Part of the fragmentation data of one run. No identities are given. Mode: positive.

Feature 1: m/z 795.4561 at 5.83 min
123.0419 9.5%
197.0816 6.2%
209.0784 6.2%
211.0944 5.1%
237.1102 6.0%
246.1873 6.6%
292.1915 100.0%
293.1932 16.6%
295.1554 5.6%
387.1980 5.0%
447.2297 40.7%
448.2339 11.9%
777.4442 6.3%
795.4594 11.5%

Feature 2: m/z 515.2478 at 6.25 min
123.0423 15.1%
175.1131 13.2%
202.1239 70.6%
220.1345 26.9%
230.1190 23.4%
248.1295 100.0%
249.1349 21.5%
266.1404 96.3%
267.1422 17.0%
344.1852 62.0%
345.1903 13.6%
404.2058 71.6%
456.3105 98.9%
457.3114 28.4%

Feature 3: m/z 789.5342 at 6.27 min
123.0808 4.6%
137.0573 6.7%
181.0858 5.5%
184.0748 7.0%
195.1005 5.3%
209.0783 4.7%
223.0937 5.0%
253.1076 5.5%
295.1530 4.6%
369.1895 4.2%
385.1837 6.0%
516.3310 21.2%
517.3368 7.0%
789.5340 100.0%

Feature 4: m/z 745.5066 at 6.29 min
123.0421 12.7%
137.0580 10.1%
181.0860 8.2%
195.1016 11.8%
197.0805 9.6%
209.0788 9.9%
237.1131 6.4%
253.1053 7.9%
255.1204 8.4%
267.1225 7.0%
306.2810 13.5%
385.1825 10.7%
387.1992 10.9%
745.5093 100.0%

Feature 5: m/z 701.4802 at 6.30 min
123.0424 5.1%
137.0581 3.0%
195.1006 2.8%
197.0807 3.9%
209.0758 3.7%
237.1095 3.4%
253.1048 2.9%
255.1210 4.4%
265.1071 2.2%
269.1395 2.9%
311.1463 2.3%
341.1585 2.6%
699.3594 2.0%
701.4820 100.0%

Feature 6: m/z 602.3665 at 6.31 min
123.0426 72.3%
137.0576 31.9%
181.0832 36.8%
195.1010 23.1%
209.0797 72.4%
223.0942 29.0%
255.1216 30.9%
267.1215 27.1%
279.1201 26.9%
329.1604 46.4%
361.2115 24.9%
543.3738 31.5%
548.3206 30.8%
602.3703 100.0%

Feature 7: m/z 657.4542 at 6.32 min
123.0420 12.0%
137.0587 8.8%
181.0858 10.3%
195.1018 6.8%
209.0799 11.6%
223.0958 10.7%
237.1101 11.3%
255.1224 8.0%
329.1559 10.1%
341.1565 8.2%
369.1896 10.0%
385.1868 8.4%
397.1870 8.5%
657.4562 100.0%

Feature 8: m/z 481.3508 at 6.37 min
109.1027 4.8%
123.0435 7.8%
137.0578 5.0%
177.0892 5.1%
179.0683 5.1%
181.0842 10.1%
193.0819 5.1%
209.0783 5.0%
221.1182 8.6%
235.1343 4.8%
237.1122 9.4%
251.1265 4.7%
351.1810 4.9%
481.3503 100.0%

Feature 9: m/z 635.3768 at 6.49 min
123.0416 12.2%
205.0878 14.8%
211.0979 14.7%
223.0964 11.8%
233.0826 11.4%
251.0927 34.2%
269.1028 18.3%
329.1577 17.5%
575.3532 26.6%
632.4156 16.1%
632.4773 11.5%
633.4173 16.3%
633.4489 14.1%
635.3777 100.0%

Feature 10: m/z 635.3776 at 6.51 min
123.0436 17.3%
205.0859 14.0%
209.0796 15.2%
223.0959 14.3%
233.0815 23.8%
251.0920 63.4%
269.1037 43.4%
329.1589 13.4%
515.3401 12.5%
575.3574 31.8%
576.3597 17.7%
632.4116 35.4%
633.4228 20.7%
635.3784 100.0%

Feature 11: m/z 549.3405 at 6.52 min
161.0596 11.6%
179.0704 9.4%
189.0549 6.7%
197.0809 10.3%
207.0667 20.3%
225.0769 44.4%
226.0802 8.5%
377.1952 13.5%
433.2553 6.8%
437.2156 13.4%
489.3189 38.2%
490.3235 10.9%
547.5187 6.4%
549.3412 100.0%

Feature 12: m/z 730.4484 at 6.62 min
123.0420 8.9%
137.0594 4.3%
237.1138 4.3%
300.1606 6.6%
306.1669 4.5%
318.1702 7.4%
329.1591 5.2%
346.1662 15.5%
364.1745 5.6%
558.3007 5.3%
670.4296 19.5%
671.4350 8.5%
672.4444 8.8%
730.4481 100.0%

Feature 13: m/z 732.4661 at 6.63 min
123.0427 2.4%
137.0583 2.5%
237.1121 2.6%
255.1248 2.7%
295.1506 2.3%
300.1602 2.3%
306.1711 3.0%
346.1696 5.5%
670.4276 6.5%
671.4365 4.5%
672.4451 3.6%
676.4062 4.6%
730.4524 36.4%
732.4653 100.0%

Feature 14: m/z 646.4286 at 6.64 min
234.1498 11.4%
256.1346 7.9%
262.1458 9.5%
280.1556 9.9%
320.1510 18.8%
329.1569 7.9%
472.2697 11.3%
474.2838 8.4%
532.2855 8.3%
534.3030 8.2%
584.3924 19.9%
586.4096 16.6%
644.4130 100.0%
646.4282 92.2%

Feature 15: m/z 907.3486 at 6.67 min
123.0419 40.8%
137.0564 19.6%
197.0791 12.8%
209.0811 15.6%
223.0957 17.9%
237.1120 13.0%
255.1216 17.5%
369.1941 13.6%
477.3198 12.1%
560.3929 18.5%
591.3824 16.9%
904.5308 12.7%
904.5800 12.5%
907.3497 100.0%

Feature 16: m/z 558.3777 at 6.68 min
123.0426 16.5%
137.0593 15.0%
179.0705 12.0%
181.0848 19.5%
197.0804 14.8%
209.0785 11.3%
254.1401 27.2%
388.2476 20.8%
446.2521 41.9%
447.2538 10.8%
448.2649 17.5%
500.3694 36.6%
501.3798 15.0%
558.3767 100.0%

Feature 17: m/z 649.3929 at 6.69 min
123.0418 5.8%
234.1492 6.7%
262.1463 8.9%
280.1557 17.5%
284.1471 5.8%
414.2631 5.8%
474.2832 13.7%
534.3052 7.6%
586.4095 26.8%
587.4125 13.6%
590.4028 11.0%
646.4284 100.0%
647.4321 55.6%
649.3951 8.0%

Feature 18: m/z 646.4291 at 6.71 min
123.0424 18.0%
181.0840 9.3%
195.0977 9.3%
197.0796 10.9%
253.1078 8.4%
255.1215 12.0%
262.1443 8.5%
280.1549 20.5%
329.1610 17.2%
474.2851 11.4%
586.4094 32.1%
587.4139 12.2%
644.4156 20.4%
646.4294 100.0%

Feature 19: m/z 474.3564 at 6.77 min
123.0425 48.7%
123.0819 14.6%
137.0570 17.3%
181.0815 16.5%
197.0806 21.2%
209.0806 31.2%
211.0943 13.5%
267.1223 13.1%
360.2166 17.3%
361.1954 28.4%
362.2329 37.5%
365.1963 15.6%
472.3474 25.2%
474.3554 100.0%

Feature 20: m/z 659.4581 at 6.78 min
228.1389 25.2%
246.1496 54.0%
256.1340 15.8%
274.1448 58.3%
292.1562 100.0%
293.1600 19.7%
310.1668 22.9%
374.1599 13.8%
426.2641 17.1%
486.2821 50.1%
487.2870 13.3%
546.3058 31.4%
598.4087 84.3%
599.4132 35.6%

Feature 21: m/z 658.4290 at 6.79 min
228.1390 8.0%
246.1496 12.6%
256.1347 4.0%
274.1447 12.0%
292.1548 26.2%
293.1592 4.3%
310.1664 7.0%
486.2845 12.2%
487.2838 4.1%
538.3847 4.4%
546.3042 8.4%
598.4080 21.0%
599.4131 8.5%
658.4291 100.0%

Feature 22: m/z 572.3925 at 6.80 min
202.1234 9.7%
220.1338 4.5%
230.1195 3.2%
248.1296 17.7%
266.1397 20.4%
267.1408 3.2%
288.1230 4.5%
400.2472 15.2%
401.2511 2.9%
460.2687 18.1%
461.2721 4.5%
512.3725 15.8%
513.3737 4.8%
572.3929 100.0%

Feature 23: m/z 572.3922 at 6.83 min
202.1238 11.2%
220.1336 5.2%
248.1288 21.6%
249.1297 3.7%
266.1400 18.9%
288.1225 5.3%
348.1447 5.1%
400.2465 17.8%
401.2498 4.1%
460.2677 23.5%
461.2720 6.0%
512.3715 18.9%
513.3753 6.7%
572.3927 100.0%

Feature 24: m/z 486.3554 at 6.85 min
123.0424 10.0%
137.0590 4.8%
181.0844 5.3%
197.0784 5.0%
209.0783 11.5%
221.1162 4.0%
223.0938 5.1%
237.1103 6.7%
255.1182 6.5%
262.1043 7.2%
267.1241 4.2%
374.2307 32.2%
375.2334 9.0%
486.3566 100.0%

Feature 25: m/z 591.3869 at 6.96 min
123.0431 6.2%
137.0579 4.1%
181.0834 5.2%
195.1013 3.7%
197.0797 3.9%
209.0786 4.2%
213.0765 5.6%
255.1192 5.1%
329.1553 3.9%
479.2606 12.8%
480.2629 5.9%
481.2812 5.6%
589.4273 11.0%
591.3868 100.0%

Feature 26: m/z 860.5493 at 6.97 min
123.0437 5.1%
137.0582 6.1%
181.0851 4.6%
195.0996 3.2%
197.0801 4.8%
209.0797 3.6%
295.1488 3.2%
329.1595 3.1%
378.1920 2.9%
443.2250 3.1%
798.5109 3.7%
800.5255 5.3%
858.5328 31.2%
860.5493 100.0%

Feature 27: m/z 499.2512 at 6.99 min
123.0429 100.0%
137.0589 29.9%
139.0731 24.3%
181.0840 66.4%
195.0988 31.4%
197.0781 27.3%
209.0801 25.1%
223.0930 29.0%
237.1115 54.7%
255.1216 54.2%
295.1539 33.3%
311.1486 27.0%
367.1658 24.1%
499.2502 32.6%

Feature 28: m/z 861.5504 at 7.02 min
123.0416 29.3%
195.0986 18.3%
197.0798 22.7%
209.0781 19.2%
255.1204 25.9%
415.1768 60.9%
416.1837 19.7%
471.2372 63.3%
472.2366 30.0%
527.2997 71.5%
528.3074 18.1%
800.5229 24.8%
859.5449 27.5%
861.5498 100.0%

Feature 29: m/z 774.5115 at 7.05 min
123.0422 6.4%
181.0849 7.0%
197.0779 6.6%
223.0933 8.8%
237.1109 6.2%
255.1200 10.3%
267.1213 8.7%
277.1112 6.3%
295.1168 7.0%
334.1650 9.7%
714.4927 15.7%
715.4916 8.6%
772.4951 14.4%
774.5118 100.0%

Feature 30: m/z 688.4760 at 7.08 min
123.0428 9.7%
197.0796 6.4%
205.0853 7.8%
251.0919 29.7%
255.1208 9.3%
269.1027 11.1%
308.1494 9.8%
329.1586 6.8%
516.3281 6.5%
576.3494 6.8%
628.4534 17.6%
631.4166 9.2%
686.4587 15.6%
688.4762 100.0%

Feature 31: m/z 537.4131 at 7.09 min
123.0430 20.3%
179.0700 10.7%
179.1034 10.7%
181.0830 12.1%
209.0804 11.5%
237.1080 16.8%
249.1113 13.2%
255.1600 10.1%
279.1209 10.1%
282.2781 13.6%
293.1349 11.6%
295.1154 9.4%
295.1529 15.0%
537.4138 100.0%

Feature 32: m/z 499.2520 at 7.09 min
123.0417 86.1%
137.0588 36.4%
165.0527 35.2%
181.0842 100.0%
195.0999 51.0%
209.0793 53.6%
235.1295 37.5%
237.1089 49.1%
251.1280 38.7%
253.1070 43.8%
255.1220 51.7%
295.1512 35.4%
497.2379 38.6%
499.2519 35.6%

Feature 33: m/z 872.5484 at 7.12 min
123.0422 7.9%
137.0586 4.9%
181.0862 5.5%
237.1084 6.0%
255.1185 4.9%
326.1796 5.1%
372.1844 9.4%
390.1903 8.8%
605.4020 8.3%
791.5768 5.3%
812.5245 9.5%
813.5566 15.9%
814.5652 6.9%
872.5474 100.0%

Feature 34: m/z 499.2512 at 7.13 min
123.0427 100.0%
137.0585 37.1%
179.1051 32.2%
181.0852 72.8%
195.1002 55.4%
197.0785 30.2%
209.0793 36.6%
223.0963 33.2%
237.1092 42.8%
251.1300 42.4%
253.1053 30.2%
255.1211 67.5%
295.1505 39.6%
309.1679 32.2%

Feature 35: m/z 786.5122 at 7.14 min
123.0421 2.7%
184.0758 3.1%
282.1496 2.6%
300.1609 6.7%
318.1704 5.0%
328.1537 3.9%
346.1664 15.3%
347.1696 3.5%
364.1758 5.2%
614.3695 3.7%
726.4916 14.3%
727.5045 8.4%
728.5073 2.9%
786.5117 100.0%

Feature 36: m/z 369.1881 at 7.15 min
121.0631 7.7%
123.0420 19.8%
179.0675 8.6%
183.0635 7.4%
209.0789 8.0%
237.1105 19.6%
255.1212 6.7%
284.2965 100.0%
285.2993 75.0%
286.3029 8.0%
366.3731 14.7%
367.2074 6.7%
367.3774 20.6%
369.1872 6.4%

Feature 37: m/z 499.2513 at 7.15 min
123.0425 90.9%
137.0578 52.9%
179.1037 30.4%
181.0843 100.0%
183.0623 35.9%
195.1007 58.3%
197.0794 41.4%
209.0783 39.5%
221.1157 31.1%
223.0948 39.0%
237.1124 47.9%
253.1064 33.3%
255.1181 48.3%
295.1514 42.3%

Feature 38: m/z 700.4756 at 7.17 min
123.0417 4.8%
209.0779 4.3%
228.1388 3.0%
256.1325 3.8%
274.1442 5.6%
302.1390 5.2%
320.1491 22.1%
321.1532 4.3%
329.1601 2.8%
528.3320 10.0%
588.3501 6.6%
640.4541 17.1%
641.4571 6.4%
700.4752 100.0%

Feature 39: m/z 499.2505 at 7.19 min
123.0425 100.0%
179.0673 39.1%
181.0508 48.3%
181.0856 62.6%
183.0634 28.8%
193.0837 31.1%
195.0993 28.8%
223.0939 33.6%
235.1313 28.4%
237.1121 67.7%
251.1273 28.4%
255.1224 51.1%
295.1516 31.3%
499.2544 28.8%

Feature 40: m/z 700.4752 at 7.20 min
123.0425 3.8%
209.0794 2.6%
256.1337 4.1%
274.1462 6.1%
302.1386 3.7%
320.1502 13.0%
321.1517 3.0%
416.2061 2.7%
528.3312 8.0%
529.3358 3.2%
588.3472 5.6%
640.4538 13.2%
641.4573 5.8%
700.4755 100.0%

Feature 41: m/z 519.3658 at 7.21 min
123.0419 4.8%
137.0586 1.8%
179.0706 1.8%
181.0855 2.1%
195.0997 2.1%
197.0777 2.9%
255.1199 2.0%
295.1181 2.6%
407.2411 23.0%
408.2462 5.8%
516.4493 2.8%
517.3727 15.6%
517.4512 4.3%
519.3663 100.0%

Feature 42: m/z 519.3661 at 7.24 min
123.0429 17.2%
137.0573 8.6%
181.0843 7.9%
195.1030 8.0%
223.0942 7.7%
235.1311 7.2%
237.1114 9.2%
255.1196 17.8%
407.2401 7.5%
516.4479 10.2%
517.2657 9.8%
517.3798 100.0%
517.4603 20.6%
519.3652 33.7%

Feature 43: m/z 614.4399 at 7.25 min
123.0425 7.0%
137.0576 3.5%
181.0832 4.7%
197.0814 4.1%
235.1322 3.6%
237.1125 3.9%
255.1200 4.1%
311.1474 3.6%
329.1586 3.3%
341.1598 4.3%
390.1911 4.6%
502.3137 28.1%
503.3171 7.3%
614.4396 100.0%

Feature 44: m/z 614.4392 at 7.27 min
123.0414 22.0%
137.0579 13.8%
181.0844 8.4%
195.0995 12.2%
197.0798 8.1%
237.1115 7.2%
251.1273 7.6%
255.1205 7.8%
295.1558 9.6%
311.1490 7.0%
329.1584 15.1%
369.1896 7.1%
502.3152 28.8%
614.4393 100.0%

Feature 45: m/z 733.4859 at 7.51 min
123.0421 3.5%
207.1014 4.0%
233.0803 4.1%
255.1204 4.3%
279.0872 18.4%
297.0990 9.3%
353.1619 5.7%
561.3392 6.7%
621.3620 5.7%
673.4647 16.0%
674.4655 7.9%
730.5217 12.9%
731.5270 9.0%
733.4865 100.0%

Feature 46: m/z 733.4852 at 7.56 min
123.0413 13.1%
181.0828 10.2%
195.0988 7.9%
209.0807 6.4%
233.0810 15.1%
251.0886 7.0%
255.1194 11.4%
279.0855 31.2%
297.0977 22.1%
353.1598 7.0%
673.4625 16.5%
730.5222 13.5%
731.5298 11.0%
733.4851 100.0%

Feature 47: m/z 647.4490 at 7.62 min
123.0424 5.2%
137.0580 5.1%
195.0987 2.6%
197.0788 3.8%
209.0781 3.2%
213.0744 2.9%
255.1236 2.9%
329.1593 5.1%
341.1602 2.7%
423.2024 2.3%
535.3253 18.2%
536.3315 5.9%
537.3359 3.4%
647.4503 100.0%

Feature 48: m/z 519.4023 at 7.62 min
123.0422 19.7%
137.0577 9.5%
181.0852 12.5%
183.0611 7.7%
193.0862 12.9%
195.0999 9.1%
197.0800 9.1%
237.1119 13.3%
237.1474 14.5%
255.1220 11.9%
291.1564 7.7%
516.3753 7.6%
517.3728 86.0%
519.4007 100.0%

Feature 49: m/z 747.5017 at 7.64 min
123.0418 5.0%
205.0861 6.4%
223.0945 3.9%
233.0818 4.2%
251.0925 38.8%
252.0962 4.2%
269.1026 8.5%
575.3532 5.8%
635.3777 6.2%
687.4804 13.3%
688.4808 5.2%
744.5345 13.3%
745.5463 8.2%
747.5020 100.0%

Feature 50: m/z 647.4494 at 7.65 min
123.0414 13.1%
137.0582 6.2%
195.1011 6.0%
197.0808 10.3%
209.0779 5.3%
213.0766 11.2%
255.1216 7.9%
295.1525 6.1%
329.1578 15.3%
341.1584 7.4%
535.3226 15.0%
536.3249 7.5%
537.3361 6.7%
647.4487 100.0%

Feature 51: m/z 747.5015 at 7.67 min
205.0853 5.6%
223.0965 5.2%
233.0798 6.5%
251.0924 25.0%
269.1023 20.9%
575.3569 5.6%
635.3740 5.4%
684.5170 4.3%
685.5238 3.8%
687.4811 17.0%
688.4907 6.9%
744.5356 30.0%
745.5421 17.0%
747.5021 100.0%

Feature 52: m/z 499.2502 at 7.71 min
123.0414 100.0%
137.0585 38.4%
165.0526 33.3%
179.0668 36.9%
181.0840 79.7%
183.0624 30.3%
195.0994 54.8%
197.0822 31.2%
209.0805 32.2%
223.0944 30.9%
237.1098 58.5%
255.1198 58.5%
267.1191 32.0%
295.1519 40.5%

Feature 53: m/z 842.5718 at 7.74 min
137.0585 2.5%
195.0993 2.0%
300.1582 4.0%
318.1720 4.6%
328.1561 2.7%
346.1653 14.2%
347.1685 3.2%
364.1749 4.9%
670.4253 3.0%
730.4485 2.5%
782.5499 10.3%
783.5572 4.1%
784.5632 2.2%
842.5714 100.0%

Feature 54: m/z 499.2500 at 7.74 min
121.0623 30.6%
123.0421 100.0%
137.0554 42.3%
179.1054 27.4%
181.0833 71.6%
183.0616 42.4%
193.0841 29.1%
195.0990 41.8%
209.0776 28.3%
223.0926 33.0%
237.1094 35.2%
239.0910 33.5%
255.1253 28.1%
311.1482 27.7%

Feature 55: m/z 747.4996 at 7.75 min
123.0422 10.1%
205.0866 12.7%
251.0912 62.2%
255.1209 10.9%
269.1028 13.6%
329.1567 10.0%
385.1841 12.3%
387.1987 14.2%
632.4144 11.7%
684.5140 12.4%
687.4843 9.6%
744.5395 100.0%
745.5399 62.3%
747.5012 89.6%

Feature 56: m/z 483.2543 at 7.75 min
122.0958 35.7%
123.0425 100.0%
137.0579 50.2%
181.0828 48.4%
193.0850 35.0%
195.0995 49.6%
197.0782 38.5%
209.0789 49.0%
223.0943 37.2%
235.1328 32.3%
237.1124 57.7%
255.1205 37.6%
277.1413 34.9%
295.1536 39.4%

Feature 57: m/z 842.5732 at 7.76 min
123.0434 2.3%
300.1600 5.1%
318.1714 3.7%
328.1513 3.3%
346.1654 14.8%
347.1685 3.2%
364.1763 4.5%
670.4301 3.7%
722.5314 1.9%
730.4497 2.9%
782.5536 11.4%
783.5617 6.6%
784.5618 1.9%
842.5750 100.0%

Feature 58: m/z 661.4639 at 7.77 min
123.0418 3.1%
179.0700 3.5%
197.0817 2.9%
207.0655 4.2%
225.0763 16.4%
329.1575 3.4%
489.3197 5.8%
549.3398 16.5%
550.3398 4.1%
601.4405 9.5%
602.4456 3.9%
658.5038 15.2%
659.5042 8.1%
661.4638 100.0%

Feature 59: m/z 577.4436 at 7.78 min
123.0421 2.8%
179.0684 2.2%
195.0994 2.5%
237.1487 2.5%
251.1249 1.8%
255.1188 2.3%
295.1469 1.8%
295.1870 11.1%
323.1490 2.0%
329.1595 1.8%
535.3988 3.1%
575.3137 2.1%
575.4124 17.3%
577.4443 100.0%

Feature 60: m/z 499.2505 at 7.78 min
121.0631 34.7%
123.0424 100.0%
137.0588 40.0%
179.1038 38.8%
181.0852 82.6%
195.0984 36.8%
197.0784 39.9%
209.0783 35.7%
235.1336 36.6%
237.1106 49.0%
251.1270 53.2%
255.1196 64.8%
295.1507 41.8%
497.2405 35.8%

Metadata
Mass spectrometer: impact HD
Preparation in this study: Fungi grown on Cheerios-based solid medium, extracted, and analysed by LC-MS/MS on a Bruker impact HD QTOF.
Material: fungal culture extract
Medium: Cheerios-based medium
Run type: medium control
Data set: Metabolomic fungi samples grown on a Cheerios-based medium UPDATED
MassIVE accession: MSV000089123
